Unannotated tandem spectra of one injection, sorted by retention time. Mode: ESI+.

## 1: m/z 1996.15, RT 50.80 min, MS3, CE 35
MZ 1833.8611, ab 59
MZ 1912.1953, ab 38
MZ 1939.8547, ab 38
MZ 1966.6204, ab 37
MZ 1967.7769, ab 100
MZ 1969.6892, ab 39
MZ 1976.9734, ab 36
MZ 1981.5181, ab 70
MZ 1991.2668, ab 32
MZ 1994.3152, ab 38

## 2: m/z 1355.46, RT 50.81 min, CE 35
MZ 988.0276, ab 64
MZ 1073.8625, ab 27
MZ 1142.0525, ab 53
MZ 1206.0251, ab 37
MZ 1237.6479, ab 51
MZ 1266.6821, ab 29
MZ 1308.7454, ab 27
MZ 1332.5409, ab 67
MZ 1337.0430, ab 100
MZ 1338.5579, ab 27

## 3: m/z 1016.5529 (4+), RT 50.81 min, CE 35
MZ 970.2943, ab 32
MZ 979.7042, ab 100
MZ 1003.2404, ab 38
MZ 1504.2750, ab 28
MZ 1935.0948, ab 50
MZ 1964.5437, ab 63
MZ 1971.8719, ab 33
MZ 1976.1776, ab 76
MZ 1980.6014, ab 33
MZ 1993.2126, ab 37

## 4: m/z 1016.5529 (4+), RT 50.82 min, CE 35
MZ 1910.8712, ab 42
MZ 1946.4021, ab 40
MZ 1964.0111, ab 43
MZ 1977.4011, ab 100
MZ 1984.7825, ab 41
MZ 1992.2024, ab 75
MZ 1993.8014, ab 62
MZ 1996.1034, ab 67
MZ 1997.9436, ab 63
MZ 1999.9828, ab 66

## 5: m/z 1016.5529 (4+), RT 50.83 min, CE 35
MZ 970.4365, ab 35
MZ 979.2649, ab 12
MZ 979.8657, ab 100
MZ 988.3888, ab 32
MZ 989.1488, ab 13
MZ 1003.5398, ab 25
MZ 1197.5375, ab 16
MZ 1505.0951, ab 18
MZ 1955.6696, ab 47
MZ 1998.6959, ab 16

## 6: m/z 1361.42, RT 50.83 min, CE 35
MZ 401.1264, ab 12
MZ 883.5927, ab 32
MZ 1216.0692, ab 19
MZ 1232.6678, ab 10
MZ 1248.8533, ab 79
MZ 1275.7144, ab 28
MZ 1306.3760, ab 100
MZ 1332.8757, ab 36
MZ 1333.9954, ab 14
MZ 1342.3826, ab 40

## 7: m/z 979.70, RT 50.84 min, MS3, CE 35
MZ 380.3746, ab 22
MZ 478.3366, ab 53
MZ 518.0604, ab 6
MZ 869.2507, ab 7
MZ 903.9266, ab 12
MZ 905.1327, ab 29
MZ 950.4502, ab 100
MZ 952.6411, ab 15
MZ 963.2097, ab 17

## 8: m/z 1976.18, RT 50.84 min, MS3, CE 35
MZ 1875.0833, ab 66
MZ 1887.4756, ab 31
MZ 1932.9451, ab 88
MZ 1937.4802, ab 55
MZ 1939.3625, ab 62
MZ 1956.2551, ab 48
MZ 1958.7092, ab 36
MZ 1963.0774, ab 59
MZ 1966.6755, ab 37
MZ 1972.1033, ab 100

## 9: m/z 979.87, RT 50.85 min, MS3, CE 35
MZ 455.4735, ab 4
MZ 583.0680, ab 20
MZ 761.9847, ab 24
MZ 871.7318, ab 50
MZ 880.6168, ab 5
MZ 908.5032, ab 100
MZ 909.5287, ab 15
MZ 966.0630, ab 57

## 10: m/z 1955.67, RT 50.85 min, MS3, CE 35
MZ 1724.0178, ab 99
MZ 1822.5808, ab 33
MZ 1901.1731, ab 48
MZ 1914.5520, ab 66
MZ 1924.3752, ab 27
MZ 1931.8413, ab 76
MZ 1936.3354, ab 23
MZ 1943.1531, ab 99
MZ 1946.2891, ab 100
MZ 1952.3064, ab 28

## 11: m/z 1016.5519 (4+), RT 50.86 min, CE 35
MZ 970.6469, ab 14
MZ 979.6234, ab 40
MZ 988.3149, ab 22
MZ 1003.3921, ab 24
MZ 1504.2701, ab 18
MZ 1953.0959, ab 30
MZ 1977.8514, ab 18
MZ 1992.9401, ab 100
MZ 1994.4867, ab 11
MZ 1995.8585, ab 62

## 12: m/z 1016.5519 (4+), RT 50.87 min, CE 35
MZ 1931.1935, ab 17
MZ 1964.1447, ab 17
MZ 1966.3654, ab 15
MZ 1969.0188, ab 14
MZ 1983.6272, ab 16
MZ 1988.1057, ab 20
MZ 1991.3256, ab 21
MZ 1993.4421, ab 34
MZ 1997.6593, ab 23
MZ 1999.9662, ab 100

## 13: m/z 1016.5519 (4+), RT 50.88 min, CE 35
MZ 970.1887, ab 15
MZ 979.9254, ab 100
MZ 988.8691, ab 21
MZ 1003.3944, ab 34
MZ 1057.5354, ab 13
MZ 1307.9222, ab 12
MZ 1504.5961, ab 31
MZ 1960.9690, ab 14
MZ 1980.4500, ab 12
MZ 1991.5758, ab 18

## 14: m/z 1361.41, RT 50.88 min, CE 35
MZ 1043.9786, ab 16
MZ 1056.8744, ab 32
MZ 1135.0677, ab 15
MZ 1152.7992, ab 100
MZ 1161.9733, ab 7
MZ 1179.3401, ab 27
MZ 1293.5391, ab 29
MZ 1304.4617, ab 18

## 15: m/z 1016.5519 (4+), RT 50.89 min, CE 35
MZ 970.9154, ab 25
MZ 980.0302, ab 100
MZ 1003.7385, ab 44
MZ 1916.7875, ab 25
MZ 1925.7723, ab 39
MZ 1951.6780, ab 40
MZ 1956.7206, ab 31
MZ 1974.6525, ab 33
MZ 1977.1471, ab 40
MZ 1985.6588, ab 28

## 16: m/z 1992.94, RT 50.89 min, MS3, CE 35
MZ 1889.4717, ab 13
MZ 1929.2153, ab 15
MZ 1929.8462, ab 19
MZ 1930.5007, ab 27
MZ 1937.5798, ab 24
MZ 1940.3391, ab 37
MZ 1944.6357, ab 18
MZ 1955.5894, ab 44
MZ 1966.9058, ab 16
MZ 1982.0212, ab 100

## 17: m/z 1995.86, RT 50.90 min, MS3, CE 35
MZ 1889.9448, ab 54
MZ 1926.7266, ab 33
MZ 1936.3188, ab 88
MZ 1938.1995, ab 81
MZ 1939.5596, ab 26
MZ 1952.7876, ab 100
MZ 1975.3408, ab 96
MZ 1980.2056, ab 29
MZ 1981.2434, ab 31
MZ 1982.3567, ab 40

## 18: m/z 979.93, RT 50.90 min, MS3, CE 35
MZ 583.2861, ab 14
MZ 646.2927, ab 93
MZ 795.6879, ab 100
MZ 809.5052, ab 27

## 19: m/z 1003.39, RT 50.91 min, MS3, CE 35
MZ 384.3387, ab 25
MZ 620.5956, ab 38
MZ 749.4773, ab 41
MZ 859.4601, ab 16
MZ 953.7469, ab 79
MZ 958.2124, ab 73
MZ 963.9641, ab 35
MZ 988.1270, ab 100
MZ 991.5525, ab 28

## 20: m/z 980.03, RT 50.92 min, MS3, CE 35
MZ 464.0566, ab 46
MZ 472.6874, ab 100
MZ 763.7515, ab 29
MZ 809.3444, ab 10
MZ 809.9604, ab 21

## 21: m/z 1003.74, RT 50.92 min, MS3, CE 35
MZ 488.2402, ab 40
MZ 607.6372, ab 100
MZ 637.8171, ab 88
MZ 752.2089, ab 24
MZ 758.2381, ab 59
MZ 782.6503, ab 90
MZ 791.4849, ab 15
MZ 798.5312, ab 84
MZ 843.6807, ab 80
MZ 988.0635, ab 73

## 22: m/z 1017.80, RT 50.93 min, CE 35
MZ 968.8225, ab 6
MZ 970.5085, ab 23
MZ 975.4856, ab 10
MZ 978.9771, ab 7
MZ 979.9521, ab 100
MZ 988.3320, ab 21
MZ 989.0944, ab 15
MZ 997.3804, ab 7
MZ 1003.2107, ab 8
MZ 1003.8149, ab 22

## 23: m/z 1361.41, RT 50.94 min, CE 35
MZ 1158.7324, ab 24
MZ 1230.0427, ab 27
MZ 1255.2059, ab 30
MZ 1270.6226, ab 50
MZ 1294.2179, ab 40
MZ 1310.5687, ab 56
MZ 1338.8164, ab 40
MZ 1340.9562, ab 29
MZ 1341.8074, ab 23
MZ 1346.0693, ab 100

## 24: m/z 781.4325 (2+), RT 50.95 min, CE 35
MZ 551.2967, ab 13
MZ 688.4724, ab 83
MZ 693.0556, ab 13
MZ 698.0107, ab 50
MZ 706.9256, ab 100
MZ 874.5156, ab 92
MZ 898.6006, ab 25
MZ 1011.6211, ab 43
MZ 1139.7366, ab 44
MZ 1226.6445, ab 15

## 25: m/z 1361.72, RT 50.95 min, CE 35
MZ 978.8977, ab 44
MZ 1051.2476, ab 47
MZ 1146.9146, ab 100
MZ 1264.5098, ab 45
MZ 1290.6619, ab 67
MZ 1293.8062, ab 51
MZ 1315.9758, ab 54
MZ 1322.9891, ab 70
MZ 1344.4036, ab 92
MZ 1346.4841, ab 65

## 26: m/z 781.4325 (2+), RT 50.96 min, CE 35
MZ 688.4312, ab 60
MZ 689.4721, ab 26
MZ 698.2194, ab 53
MZ 707.1702, ab 100
MZ 874.4591, ab 66
MZ 875.5015, ab 21
MZ 898.6188, ab 15
MZ 1011.6211, ab 34
MZ 1139.6799, ab 36
MZ 1140.6859, ab 21

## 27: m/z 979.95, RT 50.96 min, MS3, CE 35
MZ 304.4015, ab 32
MZ 583.6375, ab 100
MZ 671.0031, ab 8
MZ 745.2026, ab 12
MZ 810.7534, ab 21
MZ 868.7438, ab 10
MZ 908.6595, ab 64
MZ 909.9052, ab 91

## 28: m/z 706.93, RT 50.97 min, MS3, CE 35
MZ 530.3295, ab 19
MZ 601.8696, ab 23
MZ 633.8065, ab 15
MZ 636.2168, ab 17
MZ 642.7475, ab 63
MZ 650.4641, ab 69
MZ 684.2623, ab 17
MZ 689.4624, ab 20
MZ 693.0520, ab 100
MZ 698.3094, ab 18

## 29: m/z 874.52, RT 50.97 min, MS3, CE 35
MZ 409.3455, ab 12
MZ 452.3127, ab 52
MZ 466.1555, ab 61
MZ 521.4548, ab 14
MZ 551.4204, ab 12
MZ 579.2053, ab 26
MZ 595.1768, ab 12
MZ 707.3698, ab 100
MZ 725.3856, ab 32
MZ 856.4861, ab 21

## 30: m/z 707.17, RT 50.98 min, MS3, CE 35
MZ 545.7489, ab 38
MZ 586.6477, ab 26
MZ 602.1713, ab 47
MZ 642.1297, ab 37
MZ 642.9169, ab 46
MZ 643.6995, ab 53
MZ 650.3265, ab 81
MZ 651.1637, ab 47
MZ 689.4002, ab 27
MZ 693.1541, ab 100

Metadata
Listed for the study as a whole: food metagenome, blank sample
Acquired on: LTQ-FT (Thermo Fisher Scientific)
This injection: food: Yogurt; organism: food metagenome
Data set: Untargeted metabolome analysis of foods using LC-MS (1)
